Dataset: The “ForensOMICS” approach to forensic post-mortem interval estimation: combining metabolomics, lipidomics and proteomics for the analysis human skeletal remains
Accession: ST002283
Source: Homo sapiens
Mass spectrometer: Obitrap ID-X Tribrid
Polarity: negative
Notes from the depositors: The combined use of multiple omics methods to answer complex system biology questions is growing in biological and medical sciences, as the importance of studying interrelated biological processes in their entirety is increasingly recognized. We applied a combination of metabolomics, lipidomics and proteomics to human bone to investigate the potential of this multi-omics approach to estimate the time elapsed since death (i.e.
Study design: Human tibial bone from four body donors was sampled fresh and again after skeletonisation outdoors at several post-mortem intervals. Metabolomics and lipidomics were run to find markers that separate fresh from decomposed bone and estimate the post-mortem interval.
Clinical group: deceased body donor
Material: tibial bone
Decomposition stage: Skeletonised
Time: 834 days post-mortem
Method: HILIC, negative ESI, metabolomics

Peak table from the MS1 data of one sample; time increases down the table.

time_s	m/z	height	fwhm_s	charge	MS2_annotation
252	1025.584	3.9e5	5	1
253	1035.613	1.9e6	6	1
253	439.413	2.9e5	6	1
253	1052.603	2.4e5	5	1
253	1061.628	3.6e5	6	1
256	737.541	8.8e6	6	1	C40H73N4O8-
256	727.512	3.7e6	6	1
256	691.533	3.6e5	6	1
256	851.517	2.4e6	6	1
256	776.551	5.9e5	6	1
257	805.527	9.9e5	6	1	C41H74N4NaO10-
257	509.455	1.6e6	8	1	C32H61O4-
258	754.530	2.5e6	10	-
261	755.528	1.7e6	9	1
261	831.543	1.3e6	8	1
261	763.556	7.9e6	8	1
261	753.527	4.0e6	8	-
261	877.532	2.9e6	8	1
261	780.546	1.7e6	8	1
261	802.567	6.3e5	7	1
261	717.549	3.0e5	7	1
269	1049.628	3.2e5	7	1
274	737.540	2.4e5	7	1
276	581.512	2.3e6	7	1
282	382.309	1.5e6	6	1
285	1053.636	3.8e5	7	1
285	1079.652	2.7e5	9	1
285	679.512	2.7e5	6	1
288	751.556	3.5e5	7	1
288	741.527	2.2e5	6	1
291	767.542	2.7e5	7	-
291	891.548	2.1e5	7	1
292	777.571	5.4e5	7	1
293	851.516	4.4e5	7	1
295	763.556	2.0e6	8	1
295	737.540	1.2e6	6	1
295	727.511	6.3e5	7	1
295	780.546	3.6e5	10	1
295	439.413	3.0e5	7	1
296	396.289	1.4e6	6	1
296	753.527	1.1e6	8	1
296	877.532	6.5e5	8	1
296	831.543	3.5e5	8	1
298	1089.660	3.2e5	7	1
298	475.377	2.2e5	7	1	C30H51O4-
299	1063.644	4.0e5	7	1
299	1093.666	2.7e5	7	1
300	1067.651	4.3e5	9	1
300	1077.680	2.1e5	9	1
300	719.484	2.6e5	6	1	PG 32:1, C38H73O10P [M-H]-
307	865.532	1.2e6	8	-
308	741.527	1.8e6	8	-
308	743.527	7.2e5	8	1
308	819.543	6.2e5	8	1
308	790.566	2.9e5	7	1
308	751.556	4.0e6	7	1
308	866.535	6.8e5	8	1
309	891.548	2.1e6	11	1
309	794.561	1.3e6	12	1
309	742.531	8.7e5	8	-
309	816.582	5.0e5	12	1
309	731.564	3.2e5	11	1
310	465.429	2.1e5	10	1
310	777.571	7.5e6	10	1
310	767.543	3.5e6	12	1
310	845.558	1.1e6	10	1
312	679.512	2.7e5	6	1
314	1049.718	4.1e5	7	1
315	1039.689	2.2e5	8	1
317	1023.702	7.6e5	6	1
318	719.531	9.5e5	6	1	SM 32:1;O2, C37H75N2O6P [M+HCOO]-
318	1077.659	7.0e5	6	1
318	1013.673	4.9e5	6	1
318	1081.666	3.3e5	6	1
318	803.587	2.8e5	8	-
318	1063.643	2.6e5	6	-
318	1091.692	2.3e5	6	1
318	1089.659	2.3e5	5	1
324	791.587	1.2e7	8	1
324	765.571	5.8e6	6	1
324	905.563	2.7e6	9	1
324	755.543	2.4e6	7	1
324	859.574	1.5e6	9	1
324	879.548	1.4e6	6	1
324	833.558	7.0e5	6	1
324	830.598	6.8e5	9	1
324	804.582	3.7e5	7	1
325	781.558	4.9e6	9	1
325	745.580	4.1e5	8	1
325	622.466	3.5e5	11	-	C36H64NO7-
325	835.612	2.3e5	9	1
326	808.577	1.7e6	9	1
326	794.596	3.3e5	8	1
326	745.546	7.0e5	7	1	SM 34:2;O2, C39H77N2O6P [M+HCOO]-
328	693.528	3.0e5	6	1
331	479.372	4.9e5	6	1	C29H51O5-
331	523.276	4.2e5	6	1
332	497.261	1.8e6	6	1
334	817.602	3.6e5	9	1
338	1077.659	3.4e5	6	1
338	693.528	9.5e5	6	1
338	729.505	2.3e5	6	1
341	681.485	2.8e5	6	1
341	567.508	2.6e5	6	1
342	686.473	7.3e5	7	1
342	588.482	5.1e5	6	1	C33H66NO7-
342	578.453	3.0e5	6	1
344	765.571	2.3e5	8	1
346	572.429	5.9e6	6	1
353	733.547	5.6e5	6	1
353	575.469	3.0e5	5	1
354	643.440	3.1e5	5	1
359	805.603	8.2e5	7	1
359	795.574	4.2e5	7	1
359	919.579	2.9e5	7	1
360	779.587	2.4e5	5	1
365	791.587	3.1e6	7	1
365	781.558	1.4e6	7	1
365	905.563	7.7e5	8	1
365	763.558	5.1e5	6	1
365	808.577	3.7e5	7	1
365	765.571	1.0e6	5	1
365	859.573	3.8e5	8	1
365	598.502	2.2e5	6	1	C35H68NO6-
366	755.542	5.1e5	6	1
366	879.548	2.8e5	5	1
367	773.530	2.6e5	6	1	PG 36:2, C42H79O10P [M-H]-
367	586.481	2.6e5	6	1
369	467.445	3.3e5	7	1
369	634.466	4.2e5	6	1	C37H64NO7-
369	1095.683	2.8e5	8	1
373	762.570	5.4e5	6	-	C41H80NO11-
376	805.603	1.2e7	8	1
376	795.574	4.6e6	8	1
376	919.579	2.5e6	8	1
376	873.589	1.3e6	8	1
376	844.613	7.1e5	8	1
376	759.595	4.3e5	9	1
376	535.507	2.7e5	6	1
377	822.592	1.3e6	8	1
378	752.529	8.9e5	7	1	C42H74NO10-
378	779.587	2.2e6	8	1
378	769.558	8.5e5	8	1
378	847.573	2.5e5	8	1
379	772.556	5.2e5	6	1
380	893.563	4.3e5	8	1
380	638.464	3.1e5	6	1
381	707.544	2.5e6	6	1
381	743.520	5.3e5	5	1
381	753.547	5.2e5	5	1
381	867.525	2.4e5	6	1
381	770.537	2.3e5	4	-
382	648.493	3.2e6	7	1	C37H66N3O6-
382	716.480	3.4e5	7	1	C38H67N3NaO8-
383	906.611	3.6e5	6	1	C47H88NO15-
384	630.482	2.2e5	7	1
386	606.471	8.8e5	10	1	C36H64NO6-
386	1173.755	4.5e5	5	1
386	831.618	4.0e5	7	1
386	687.538	2.6e5	6	1
387	747.563	1.6e7	6	1
387	951.523	3.2e5	7	1
387	737.534	2.7e5	7	1
387	815.550	1.9e6	6	1
387	883.536	6.5e5	6	1
388	589.445	4.9e5	6	1
391	819.618	2.9e7	6	1
391	858.628	1.1e6	7	1
391	773.611	1.1e6	6	1
391	664.477	5.3e5	6	1
391	863.643	3.9e5	6	1
391	809.590	6.6e6	7	1
391	887.605	1.9e6	7	1
391	1175.770	4.2e5	6	1
392	933.595	2.9e6	7	1
392	836.607	1.9e6	7	1
392	849.546	2.9e5	5	1
392	659.511	2.3e5	5	1
393	793.603	3.4e6	6	1
394	783.574	9.0e5	6	1
394	907.579	4.3e5	6	1
394	469.266	2.7e5	6	1
394	861.589	2.4e5	6	1
395	773.577	2.9e5	6	1	C41H81N2O6P [M+HCOO]-
396	577.445	5.5e5	6	1
397	623.450	3.2e5	6	1
398	845.633	3.9e5	7	1
398	835.606	2.2e5	6	-
402	688.489	6.8e5	6	1	C37H72NO8P [M-H]-
403	525.292	7.3e5	6	1
404	595.539	6.2e5	6	1
405	709.516	3.7e5	6	1
405	612.529	2.8e5	6	1
405	585.510	2.5e5	6	1
405	581.524	2.5e5	6	1
406	554.476	3.0e6	6	1	C33H64NO5-
406	544.448	1.3e6	5	1
406	571.466	8.7e5	6	-
406	668.454	7.1e5	5	1
406	622.464	2.3e5	6	1
